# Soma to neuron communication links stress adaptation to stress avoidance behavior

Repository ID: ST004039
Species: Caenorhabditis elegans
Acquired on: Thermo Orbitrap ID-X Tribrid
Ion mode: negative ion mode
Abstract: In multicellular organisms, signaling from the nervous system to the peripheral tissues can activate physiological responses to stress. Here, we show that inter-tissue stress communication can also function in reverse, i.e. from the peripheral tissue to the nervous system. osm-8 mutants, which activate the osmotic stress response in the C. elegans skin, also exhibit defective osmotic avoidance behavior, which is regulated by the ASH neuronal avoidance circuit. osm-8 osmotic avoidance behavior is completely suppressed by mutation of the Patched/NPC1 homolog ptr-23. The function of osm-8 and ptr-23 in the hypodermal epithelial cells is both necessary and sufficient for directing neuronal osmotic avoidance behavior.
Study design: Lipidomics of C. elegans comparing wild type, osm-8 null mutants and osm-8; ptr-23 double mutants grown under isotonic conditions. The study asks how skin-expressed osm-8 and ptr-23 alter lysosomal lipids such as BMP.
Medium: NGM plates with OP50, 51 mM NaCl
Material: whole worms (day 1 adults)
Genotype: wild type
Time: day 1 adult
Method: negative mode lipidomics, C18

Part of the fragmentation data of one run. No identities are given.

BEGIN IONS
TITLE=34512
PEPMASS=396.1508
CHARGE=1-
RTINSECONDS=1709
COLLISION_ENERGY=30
61.988 100
125.927 32
130.886 29
204.904 28
369.033 26
END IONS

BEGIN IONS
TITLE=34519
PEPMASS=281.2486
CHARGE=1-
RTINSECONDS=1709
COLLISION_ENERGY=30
281.141 1
281.183 1
281.249 100
281.330 1
END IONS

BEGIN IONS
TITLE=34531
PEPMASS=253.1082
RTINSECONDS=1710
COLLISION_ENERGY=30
134.136 27
209.155 100
END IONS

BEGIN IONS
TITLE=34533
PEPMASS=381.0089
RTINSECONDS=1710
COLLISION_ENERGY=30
61.988 20
217.002 100
250.217 12
250.876 14
END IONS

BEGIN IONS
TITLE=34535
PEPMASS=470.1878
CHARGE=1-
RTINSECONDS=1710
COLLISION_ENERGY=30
58.402 17
61.988 100
72.703 20
END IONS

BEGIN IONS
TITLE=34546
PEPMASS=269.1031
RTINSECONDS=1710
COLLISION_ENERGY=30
101.968 100
END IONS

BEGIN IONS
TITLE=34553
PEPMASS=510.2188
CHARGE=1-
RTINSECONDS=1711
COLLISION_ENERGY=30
61.988 100
83.810 23
END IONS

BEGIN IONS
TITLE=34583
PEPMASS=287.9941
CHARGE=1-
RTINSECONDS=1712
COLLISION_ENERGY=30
59.014 100
97.197 9
100.471 8
101.341 9
197.491 8
227.975 12
END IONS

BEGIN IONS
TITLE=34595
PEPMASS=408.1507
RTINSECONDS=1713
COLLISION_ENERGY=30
61.988 100
78.979 25
116.154 28
397.878 28
END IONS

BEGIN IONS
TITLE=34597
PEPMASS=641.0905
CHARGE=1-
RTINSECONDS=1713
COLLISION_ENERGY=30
94.997 100
100.934 62
104.979 48
154.055 47
158.976 73
169.179 56
260.844 54
477.568 49
538.453 54
543.052 53
END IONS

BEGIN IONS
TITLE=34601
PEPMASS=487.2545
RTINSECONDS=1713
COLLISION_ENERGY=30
57.034 38
59.014 100
67.172 38
87.769 42
106.863 42
END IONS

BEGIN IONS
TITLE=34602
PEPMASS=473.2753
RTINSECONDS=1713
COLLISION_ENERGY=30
50.513 43
50.612 43
55.495 35
55.944 37
59.014 100
61.989 52
70.265 43
126.240 44
157.589 49
END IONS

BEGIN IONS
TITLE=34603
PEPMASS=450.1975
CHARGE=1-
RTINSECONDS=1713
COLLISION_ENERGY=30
59.029 20
61.988 100
92.083 18
186.008 19
192.207 20
END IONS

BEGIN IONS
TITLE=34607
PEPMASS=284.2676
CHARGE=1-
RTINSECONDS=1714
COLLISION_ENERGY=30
59.014 12
100.061 8
202.987 11
284.268 100
END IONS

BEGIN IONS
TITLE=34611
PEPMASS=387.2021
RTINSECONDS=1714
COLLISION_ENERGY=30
59.014 100
141.017 58
300.770 24
326.231 23
348.682 25
387.206 50
END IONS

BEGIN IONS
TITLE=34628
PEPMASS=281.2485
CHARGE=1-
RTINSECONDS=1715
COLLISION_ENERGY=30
281.141 1
281.183 1
281.249 100
281.330 1
END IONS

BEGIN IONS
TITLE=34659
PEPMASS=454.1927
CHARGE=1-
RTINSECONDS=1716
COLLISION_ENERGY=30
61.988 100
95.105 26
118.860 27
369.827 21
END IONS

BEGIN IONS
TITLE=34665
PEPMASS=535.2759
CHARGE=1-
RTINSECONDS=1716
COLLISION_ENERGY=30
61.988 100
80.975 88
90.042 65
513.530 74
END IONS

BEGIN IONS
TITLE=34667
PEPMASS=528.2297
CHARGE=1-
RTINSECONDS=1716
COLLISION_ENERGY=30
61.988 100
69.012 42
127.160 42
277.089 48
387.196 48
END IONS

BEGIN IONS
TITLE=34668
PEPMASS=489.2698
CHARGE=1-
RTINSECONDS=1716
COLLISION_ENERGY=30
87.009 74
97.066 98
100.934 95
143.072 67
158.976 100
225.804 77
END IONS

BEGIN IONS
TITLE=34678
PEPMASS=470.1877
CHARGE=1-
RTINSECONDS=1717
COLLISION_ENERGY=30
56.634 20
61.988 100
75.354 22
END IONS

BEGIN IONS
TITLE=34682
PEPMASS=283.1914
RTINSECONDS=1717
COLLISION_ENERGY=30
201.026 100
283.192 68
END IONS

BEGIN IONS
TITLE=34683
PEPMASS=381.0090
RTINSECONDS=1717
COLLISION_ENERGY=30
61.988 21
100.050 17
185.209 19
217.003 100
292.946 16
END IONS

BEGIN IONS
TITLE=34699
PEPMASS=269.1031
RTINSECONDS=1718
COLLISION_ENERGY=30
268.237 21
269.178 34
269.213 97
269.249 100
END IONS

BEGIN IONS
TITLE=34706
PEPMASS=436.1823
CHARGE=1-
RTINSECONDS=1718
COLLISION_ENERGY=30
61.988 100
81.963 26
95.859 24
211.252 25
344.783 25
347.725 32
END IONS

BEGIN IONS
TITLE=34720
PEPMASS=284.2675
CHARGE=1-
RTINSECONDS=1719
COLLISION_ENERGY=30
59.014 14
62.522 9
207.973 8
232.684 9
284.268 100
END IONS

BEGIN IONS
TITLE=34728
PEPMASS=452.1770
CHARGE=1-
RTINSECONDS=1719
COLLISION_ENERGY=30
61.988 100
66.977 23
74.854 26
78.746 19
84.404 24
95.225 19
111.094 24
161.378 23
END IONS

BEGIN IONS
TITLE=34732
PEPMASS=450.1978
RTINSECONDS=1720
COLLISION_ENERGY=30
61.988 100
95.026 25
105.035 24
110.975 25
END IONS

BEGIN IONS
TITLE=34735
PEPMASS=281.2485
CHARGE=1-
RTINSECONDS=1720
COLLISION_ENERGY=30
281.183 1
281.249 100
281.330 1
END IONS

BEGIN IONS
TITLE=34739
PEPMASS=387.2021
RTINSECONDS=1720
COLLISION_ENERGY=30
59.014 100
87.009 38
141.017 54
387.205 58
END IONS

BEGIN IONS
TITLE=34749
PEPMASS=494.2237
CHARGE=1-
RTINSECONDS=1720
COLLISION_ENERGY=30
61.988 100
97.942 23
130.141 19
237.231 20
END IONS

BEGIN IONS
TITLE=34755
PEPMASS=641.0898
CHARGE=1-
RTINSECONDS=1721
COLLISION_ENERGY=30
79.990 56
94.997 81
158.976 100
173.025 65
END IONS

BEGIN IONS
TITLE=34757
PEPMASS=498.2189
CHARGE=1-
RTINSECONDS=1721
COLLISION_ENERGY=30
55.840 22
61.988 100
68.341 27
93.568 20
101.463 22
111.334 24
119.498 23
END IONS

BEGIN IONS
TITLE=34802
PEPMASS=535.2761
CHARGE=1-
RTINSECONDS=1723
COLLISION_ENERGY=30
61.988 100
62.151 55
79.927 60
121.218 65
END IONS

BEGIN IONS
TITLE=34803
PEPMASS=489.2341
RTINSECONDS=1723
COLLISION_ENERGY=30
59.014 100
61.988 56
72.010 61
81.043 48
END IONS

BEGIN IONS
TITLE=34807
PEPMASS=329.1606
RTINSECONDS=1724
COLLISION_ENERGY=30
59.014 100
66.022 23
143.072 28
237.745 21
329.164 52
END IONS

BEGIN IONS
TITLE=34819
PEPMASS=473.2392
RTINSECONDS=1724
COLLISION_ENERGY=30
59.014 100
END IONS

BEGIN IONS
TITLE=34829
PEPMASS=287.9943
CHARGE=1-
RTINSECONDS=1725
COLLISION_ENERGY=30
59.014 100
203.975 10
227.974 13
END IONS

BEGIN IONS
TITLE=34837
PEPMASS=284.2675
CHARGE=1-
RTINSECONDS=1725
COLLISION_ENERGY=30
59.014 14
241.974 11
273.114 12
284.268 100
END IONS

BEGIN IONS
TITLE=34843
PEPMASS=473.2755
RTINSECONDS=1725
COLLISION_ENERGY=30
59.014 100
80.620 35
142.258 30
158.110 31
END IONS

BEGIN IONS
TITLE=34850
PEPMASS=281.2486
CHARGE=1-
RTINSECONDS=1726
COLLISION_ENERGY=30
281.141 1
281.183 1
281.249 100
281.330 1
END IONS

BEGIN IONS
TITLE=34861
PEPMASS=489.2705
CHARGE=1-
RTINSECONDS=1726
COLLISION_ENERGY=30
59.014 100
87.009 51
100.935 40
111.133 37
138.903 43
140.106 35
156.081 41
158.973 38
219.183 40
END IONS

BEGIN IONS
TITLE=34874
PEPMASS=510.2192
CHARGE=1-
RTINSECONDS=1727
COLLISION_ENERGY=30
54.934 22
61.988 100
67.765 22
107.776 17
258.144 19
END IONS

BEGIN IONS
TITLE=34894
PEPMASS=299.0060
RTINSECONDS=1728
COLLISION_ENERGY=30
59.014 25
83.014 10
119.850 9
217.003 100
END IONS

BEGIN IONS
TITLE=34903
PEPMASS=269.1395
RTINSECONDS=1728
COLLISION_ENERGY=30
76.904 100
END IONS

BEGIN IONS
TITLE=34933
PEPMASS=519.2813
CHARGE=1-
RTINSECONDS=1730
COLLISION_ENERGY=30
57.035 69
59.014 100
61.988 96
82.883 79
111.917 71
154.906 76
158.975 77
230.268 75
253.034 76
END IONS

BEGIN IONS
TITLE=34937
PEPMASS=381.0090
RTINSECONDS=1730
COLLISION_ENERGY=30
61.988 26
118.938 17
126.119 17
217.002 100
END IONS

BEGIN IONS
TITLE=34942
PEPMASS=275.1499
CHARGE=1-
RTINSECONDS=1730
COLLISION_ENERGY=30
59.014 93
103.094 42
113.062 44
123.961 42
143.073 44
224.144 41
275.152 100
END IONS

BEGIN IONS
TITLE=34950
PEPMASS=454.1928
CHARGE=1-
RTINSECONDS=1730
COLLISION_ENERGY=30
61.988 100
74.040 21
195.379 20
222.247 20
294.561 20
END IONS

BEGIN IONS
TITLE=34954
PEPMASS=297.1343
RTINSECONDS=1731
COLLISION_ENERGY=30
121.030 100
END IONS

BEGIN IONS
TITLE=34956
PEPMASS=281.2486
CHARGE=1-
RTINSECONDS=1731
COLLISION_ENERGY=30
281.183 1
281.249 100
281.312 1
281.331 1
END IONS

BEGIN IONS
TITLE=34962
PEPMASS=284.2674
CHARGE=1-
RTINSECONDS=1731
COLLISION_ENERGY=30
59.014 10
67.048 8
132.094 9
245.268 8
284.268 100
END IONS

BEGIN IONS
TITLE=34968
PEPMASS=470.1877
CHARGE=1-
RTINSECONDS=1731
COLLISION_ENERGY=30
61.928 23
61.988 100
82.867 27
97.984 29
288.968 26
291.916 24
END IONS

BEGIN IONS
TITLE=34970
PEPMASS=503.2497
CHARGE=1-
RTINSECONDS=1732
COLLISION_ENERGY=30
59.014 100
99.951 60
100.934 65
101.025 58
103.005 47
END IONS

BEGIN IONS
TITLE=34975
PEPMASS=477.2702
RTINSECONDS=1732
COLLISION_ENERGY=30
59.014 100
61.988 50
129.972 29
138.987 32
194.950 29
373.931 33
END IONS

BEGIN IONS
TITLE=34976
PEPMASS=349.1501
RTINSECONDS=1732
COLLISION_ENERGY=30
55.221 91
61.988 89
70.202 100
124.578 93
END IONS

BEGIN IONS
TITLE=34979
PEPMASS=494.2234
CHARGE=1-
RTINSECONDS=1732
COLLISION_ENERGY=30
60.929 19
61.988 100
64.016 20
428.870 25
END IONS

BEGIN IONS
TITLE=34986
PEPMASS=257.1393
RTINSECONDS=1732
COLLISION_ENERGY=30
67.045 38
139.146 40
153.092 37
257.141 100
END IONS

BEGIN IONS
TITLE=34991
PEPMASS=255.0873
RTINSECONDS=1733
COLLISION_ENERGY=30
179.865 100
255.089 93
END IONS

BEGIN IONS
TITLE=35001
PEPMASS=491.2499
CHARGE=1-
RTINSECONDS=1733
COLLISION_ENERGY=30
59.014 74
61.988 100
68.196 52
79.525 58
162.414 64
250.440 56
END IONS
